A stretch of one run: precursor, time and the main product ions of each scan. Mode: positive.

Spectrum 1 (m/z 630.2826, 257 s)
264.1013,100|386.1607,22|386.6623,12|265.1042,6|245.1280,4|387.1659,3

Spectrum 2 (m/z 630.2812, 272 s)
264.1010,100|386.1620,29|386.6642,12|265.1036,6|266.0990,4|245.1275,4

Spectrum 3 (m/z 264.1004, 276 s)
264.1012,100|169.0564,11|199.0624,9|91.0534,9|245.1280,8|262.0965,8|138.0564,6|120.0800,6|160.0507,6|154.0722,4|142.0405,4|129.0511,4|70.0643,4

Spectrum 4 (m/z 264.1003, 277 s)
264.1016,100|169.0566,11|199.0622,10|262.0969,10|160.0509,8|91.0539,7|120.0807,7|151.0456,6|245.1282,6|154.0734,5|190.0572,5|120.0461,4|138.0555,4|70.0647,4

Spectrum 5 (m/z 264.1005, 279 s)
264.1012,100|262.0974,9|160.0507,8|138.0564,7|199.0617,7|91.0536,6|169.0561,6|120.0794,6|245.1285,5|70.0651,4|154.0714,4|190.0555,3

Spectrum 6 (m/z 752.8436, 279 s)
264.1013,100|508.2221,14|386.1620,13|508.7239,9|386.6640,7|265.1040,6|509.2252,3

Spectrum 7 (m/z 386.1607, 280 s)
264.1011,100|283.0749,13|301.0847,11|245.1278,9|120.0797,8|319.0973,8|265.1033,7|140.0676,4|169.0562,3|217.1332,3

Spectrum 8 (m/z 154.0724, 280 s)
154.0726,100|70.0645,44|152.0559,9|112.0259,4

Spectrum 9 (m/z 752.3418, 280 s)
264.1009,100|508.2216,14|386.1618,13|508.7237,9|386.6641,7|265.1035,6|509.2254,4

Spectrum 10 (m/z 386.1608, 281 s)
264.1006,100|283.0752,13|301.0848,11|319.0959,11|245.1274,9|265.1039,9|120.0798,5|154.0727,5|217.1321,4|169.0557,4|140.0675,3|228.0809,3

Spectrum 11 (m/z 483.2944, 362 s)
235.1182,100|249.1841,18|236.1217,14|149.1316,12|137.1304,4|250.1886,4|110.0704,3

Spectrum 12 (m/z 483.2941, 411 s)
235.1183,100|236.1205,11|149.1318,11|249.1840,10|110.0703,4

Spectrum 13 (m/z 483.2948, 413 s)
235.1184,100|236.1216,13|249.1844,12|149.1316,11|110.0710,5

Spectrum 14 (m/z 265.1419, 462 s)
140.0007,100|120.0433,83|148.0386,68|158.0113,49|110.9742,41|102.0542,38

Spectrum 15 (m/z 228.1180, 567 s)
216.6110,100|207.6049,37|217.1116,27|225.6170,15|158.0486,7|208.1065,7|208.5982,6|201.5871,5|196.5947,4

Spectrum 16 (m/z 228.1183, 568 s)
217.1127,100|208.1071,36|140.0369,24|158.0479,15|226.1169,14

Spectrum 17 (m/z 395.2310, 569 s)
376.2588,100|395.2324,98|302.1856,59|377.2620,45|275.1743,23|303.1898,13|293.1861,9|292.2001,8|217.1118,8|378.2659,6|276.1789,6|209.1267,5|218.1292,4|208.1073,3

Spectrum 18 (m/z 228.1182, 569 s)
217.1130,100|208.1069,36|140.0376,23|158.0488,14|226.1179,12|192.0894,9

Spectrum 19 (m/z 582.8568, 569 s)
395.2317,100|582.8573,67|404.2369,66|395.7340,51|404.7401,30|376.2585,28|396.2347,13|405.2398,10

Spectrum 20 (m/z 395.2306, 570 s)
395.2319,100|376.2587,80|302.1855,47|377.2621,33|275.1749,19|217.1130,11|303.1891,9|292.2024,6|293.1878,6|378.2630,5|218.1272,5|209.1271,4|208.1072,4|276.1783,3|358.2477,3

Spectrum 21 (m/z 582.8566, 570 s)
395.2323,100|582.8586,69|404.2380,68|395.7344,49|404.7391,28|376.2591,17|396.2351,13|405.2393,7|397.2307,4

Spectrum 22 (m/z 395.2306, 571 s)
395.2320,100|376.2591,87|302.1858,54|377.2625,37|275.1754,17|292.2024,10|303.1888,10|293.1869,9|217.1131,7|378.2663,6|218.1279,5|209.1273,5|208.1073,4|276.1785,3|294.1890,3

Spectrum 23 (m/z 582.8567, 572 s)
395.2329,100|582.8582,56|404.2380,53|395.7346,47|404.7400,26|396.2359,13|405.2419,8|376.2595,7

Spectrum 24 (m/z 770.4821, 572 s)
398.2409,100|376.2590,17|399.2443,16|395.2329,15|582.8584,10|404.2388,9|393.2855,8|583.3608,8|395.7341,7|377.2625,4|404.7404,4

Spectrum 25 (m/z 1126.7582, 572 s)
376.2592,100|751.5120,23|377.2624,23|752.5151,11|394.2700,3

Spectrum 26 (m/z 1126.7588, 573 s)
376.2590,100|377.2620,22|751.5112,22|752.5150,10

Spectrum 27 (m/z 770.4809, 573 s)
398.2411,100|399.2444,16|395.2324,16|376.2592,16|582.8590,11|404.2379,9|393.2858,8|395.7344,8|583.3608,8|377.2621,5|404.7402,4|583.8615,3

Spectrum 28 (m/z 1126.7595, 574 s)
376.2585,100|751.5103,22|377.2613,21|752.5133,10

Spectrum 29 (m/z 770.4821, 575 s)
398.2407,100|399.2441,17|376.2588,17|395.2321,14|582.8580,9|393.2849,9|404.2378,9|583.3600,7|395.7341,7|377.2624,4|404.7395,4

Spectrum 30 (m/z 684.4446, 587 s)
119.0847,100|415.2107,39|135.0793,36|224.2366,32|270.2419,16|416.2154,10|120.0883,10|281.1385,7|225.2407,5|107.0846,4|129.0544,3

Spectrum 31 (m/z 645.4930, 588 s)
376.2591,100|377.2632,22|645.4951,11|437.1958,6|394.2681,5

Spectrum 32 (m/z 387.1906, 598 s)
175.0144,100|331.1299,70|387.1928,61|332.1340,11|83.0481,10|176.0178,6|231.0774,6|119.0484,6|227.0463,5|275.0680,5|385.2375,5|147.1158,4|71.0476,4|101.0594,4|193.0276,3

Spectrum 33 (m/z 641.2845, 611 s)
434.1836,100|233.0741,80|434.6852,56|300.1108,55|119.0843,37|166.0381,24|435.1864,15|242.0792,11|641.2866,9|175.0424,9|367.1469,8|301.1139,5|211.0588,5|236.0871,5|435.6872,5|120.0882,4|227.0815,4|234.0764,4|161.0947,4|144.0239,3

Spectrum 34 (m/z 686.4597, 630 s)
119.0846,100|415.2109,41|135.0795,28|226.2520,21|272.2578,12|416.2150,10|120.0880,7|281.1363,7|107.0842,5|129.0531,3|227.2553,3

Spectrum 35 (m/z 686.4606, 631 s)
119.0845,100|415.2108,40|135.0795,30|226.2525,23|272.2574,12|416.2145,10|120.0880,9|281.1377,8|129.0540,4|107.0848,4|227.2552,4|136.0828,3

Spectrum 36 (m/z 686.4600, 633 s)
119.0843,100|415.2105,33|135.0793,31|226.2521,26|272.2572,13|416.2138,10|120.0878,8|281.1377,7|107.0844,5|129.0533,4|227.2550,4

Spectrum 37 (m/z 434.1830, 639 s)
166.0368,100|119.0847,100|300.1095,72|229.1174,60|233.0752,56|153.0283,39|367.1470,37|135.0796,35

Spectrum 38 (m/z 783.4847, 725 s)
305.1419,100|287.1308,89|535.3089,72|323.1527,54|536.3130,23|553.3192,16|306.1447,16|288.1345,14|324.1565,12|341.1642,6|149.1319,6|537.3148,5|554.3220,4|293.1459,3

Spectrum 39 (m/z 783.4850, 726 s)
305.1420,100|287.1312,99|535.3082,78|323.1533,59|536.3123,26|306.1445,19|553.3203,17|341.1624,16|288.1342,13|324.1555,11|554.3234,8|537.3159,7|783.4870,5|149.1313,5|307.1553,4|207.0682,4

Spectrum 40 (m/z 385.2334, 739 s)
385.2339,100|365.3520,10|383.3622,8|70.0644,4

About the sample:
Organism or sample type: Burkholderia
MS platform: impact
This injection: time: 48 h; medium: LB; extract: ethyl acetate; strain: Burkholderia multivorans ATCC 17616
Project: Burkholderia trimethoprim LB
